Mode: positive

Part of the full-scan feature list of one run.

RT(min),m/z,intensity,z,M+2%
3.59,295.121,2.4e1,-,-
3.59,635.050,3.3e1,-,-
3.60,603.121,6.3e1,-,-
3.60,1214.182,4.8e1,1,-
3.60,608.597,3.4e1,-,-
3.60,597.121,1.8e1,-,-
3.60,924.617,1.7e1,-,-
3.61,619.094,2.4e1,-,-
3.61,583.341,2.3e1,-,-
3.61,610.077,9.2e0,-,-
3.62,680.053,2.4e1,-,-
3.63,115.962,1.1e1,-,-
3.63,143.952,1.0e1,-,-
3.64,130.151,1.3e1,-,-
3.64,112.955,1.2e1,-,-
3.64,149.943,9.1e0,-,-
3.67,467.109,6.7e1,-,-
3.67,450.096,1.8e1,-,-
3.67,100.506,9.1e0,-,-
3.69,280.074,1.6e1,-,-
3.69,114.964,1.2e1,-,-
3.69,156.969,8.1e0,-,-
3.70,186.948,2.5e1,-,-
3.70,147.035,2.0e1,-,-
3.70,209.144,1.4e1,-,-
3.70,621.207,8.1e0,-,-
3.70,774.197,1.2e1,-,-
3.71,169.970,9.1e0,-,-
3.72,141.954,2.9e1,-,-
3.72,110.020,1.1e1,-,-
3.72,100.503,9.1e0,-,-
3.74,169.973,1.0e1,-,-
3.75,128.949,4.6e1,-,-
3.75,111.981,1.6e1,-,-
3.77,186.955,2.9e1,-,-
3.77,743.187,2.5e1,-,-
3.77,112.952,1.1e1,-,-
3.77,446.222,8.1e0,-,-
3.78,597.149,3.0e1,-,-
3.78,112.012,9.1e0,-,-
